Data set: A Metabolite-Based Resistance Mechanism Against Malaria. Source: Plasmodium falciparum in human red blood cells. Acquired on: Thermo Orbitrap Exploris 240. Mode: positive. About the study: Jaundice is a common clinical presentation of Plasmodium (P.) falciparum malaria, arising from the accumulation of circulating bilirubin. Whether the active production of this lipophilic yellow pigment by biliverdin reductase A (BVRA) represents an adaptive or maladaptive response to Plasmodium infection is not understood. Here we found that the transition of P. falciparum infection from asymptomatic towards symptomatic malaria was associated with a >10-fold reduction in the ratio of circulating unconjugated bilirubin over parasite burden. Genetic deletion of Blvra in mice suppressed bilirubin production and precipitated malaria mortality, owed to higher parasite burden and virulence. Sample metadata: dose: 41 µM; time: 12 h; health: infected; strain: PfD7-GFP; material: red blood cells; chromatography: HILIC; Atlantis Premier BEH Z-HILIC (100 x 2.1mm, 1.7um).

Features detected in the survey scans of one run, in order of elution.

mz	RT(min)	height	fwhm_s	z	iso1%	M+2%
843.165	15.22	1.1e5	10	-	-	-
796.473	15.22	1.0e5	23	-	-	-
846.440	15.22	8.6e4	9	-	-	-
802.420	15.22	8.1e4	7	-	-	-
850.611	15.22	6.4e4	8	-	-	-
759.652	15.24	2.8e5	5	-	-	-
798.473	15.24	1.4e5	31	-	-	-
723.096	15.24	1.2e5	8	-	-	-
721.049	15.24	1.0e5	8	-	-	-
888.350	15.24	9.7e4	21	-	-	-
885.521	15.24	9.6e4	13	-	-	-
801.472	15.24	8.6e4	8	-	-	-
849.771	15.24	8.4e4	8	-	-	-
845.440	15.24	7.1e4	6	-	-	-
892.469	15.25	1.3e5	22	-	-	-
794.051	15.25	1.1e5	22	-	-	-
758.450	15.25	8.4e4	11	-	-	-
896.761	15.25	7.7e4	17	-	-	-
840.443	15.27	3.4e5	9	-	-	-
798.316	15.27	1.7e5	10	-	-	-
889.529	15.27	1.2e5	14	-	-	-
850.504	15.27	1.1e5	15	-	-	-
887.171	15.27	1.1e5	16	-	-	-
839.664	15.27	1.0e5	4	-	-	-
93.494	15.27	6.2e4	11	-	-	-
723.383	15.28	1.7e5	26	-	-	-
589.043	15.28	1.6e5	8	-	-	-
688.547	15.28	1.3e5	7	-	-	-
422.035	15.28	1.3e5	9	-	-	-
890.291	15.28	9.3e4	15	-	-	-
887.938	15.28	8.7e4	6	-	-	-
584.088	15.30	5.7e5	8	1	18	-
405.009	15.30	3.2e5	8	-	-	-
840.164	15.30	2.0e5	4	-	-	-
891.880	15.30	1.8e5	16	-	-	-
887.291	15.30	1.3e5	6	-	-	-
756.450	15.30	1.1e5	19	-	-	-
798.000	15.30	1.1e5	18	-	-	-
760.198	15.30	1.1e5	8	-	-	-
888.527	15.30	1.0e5	6	-	-	-
892.056	15.30	9.3e4	9	-	-	-
755.048	15.30	8.6e4	7	-	-	-
890.232	15.30	8.6e4	12	-	-	-
846.107	15.30	6.3e4	10	-	-	-
837.219	15.31	1.5e5	10	-	-	-
895.464	15.31	8.9e4	7	-	-	-
836.330	15.31	8.8e4	27	-	-	-
839.164	15.31	8.2e4	6	-	-	-
798.368	15.33	2.0e5	10	-	-	-
843.110	15.33	1.7e5	15	-	-	-
844.775	15.33	1.5e5	6	1	73	-
891.410	15.33	1.3e5	26	1	74	-
779.335	15.33	1.3e5	25	-	-	-
799.735	15.33	1.1e5	6	-	-	-
756.600	15.33	9.4e4	6	-	-	-
846.496	15.33	8.9e4	7	-	-	-
894.407	15.33	8.3e4	13	-	-	-
759.800	15.33	7.9e4	9	-	-	-
795.946	15.33	7.5e4	11	-	-	-
838.054	15.34	1.9e5	6	-	-	-
798.052	15.34	1.4e5	8	-	-	-
756.649	15.34	1.2e5	5	-	-	-
798.684	15.34	1.2e5	13	-	-	-
794.155	15.36	1.3e5	15	-	-	-
797.737	15.36	1.2e5	14	-	-	-
839.331	15.36	1.2e5	11	-	-	-
758.750	15.36	7.1e4	8	-	-	-
850.168	15.38	1.2e5	18	-	-	-
839.943	15.38	1.2e5	6	-	-	-
888.468	15.38	1.1e5	11	-	-	-
795.578	15.38	1.0e5	16	-	-	-
898.051	15.38	6.2e4	9	-	-	-
762.197	15.38	5.6e4	7	-	-	-
843.055	15.39	1.8e5	16	-	-	-
896.467	15.39	1.7e5	6	-	-	-
759.151	15.39	1.7e5	13	-	-	-
838.275	15.39	1.5e5	7	-	-	-
887.408	15.39	1.2e5	27	-	-	-
798.789	15.39	7.6e4	7	-	-	-
800.419	15.41	1.5e5	15	-	-	-
839.721	15.41	1.4e5	17	-	-	-
688.411	15.41	1.0e5	8	-	-	-
794.999	15.41	9.8e4	27	-	-	-
839.499	15.41	9.7e4	7	-	-	-
797.683	15.41	8.3e4	10	-	-	-
125.986	15.42	3.9e5	197	-	-	-
887.466	15.42	1.1e5	15	-	-	-
885.409	15.42	8.4e4	6	-	-	-
296.029	15.42	6.1e4	6	-	-	-
723.335	15.44	2.7e5	7	-	-	-
843.275	15.44	2.5e5	8	-	-	-
796.421	15.44	1.9e5	4	-	-	-
799.786	15.44	1.6e5	9	-	-	-
891.705	15.44	1.5e5	6	-	-	-
801.365	15.44	9.2e4	8	-	-	-
795.260	15.44	8.3e4	17	-	-	-
756.400	15.45	1.4e5	13	-	-	-
839.777	15.45	1.1e5	17	3	101	-
838.331	15.45	8.4e4	10	3	152	-
755.299	15.45	7.7e4	7	2	121	-
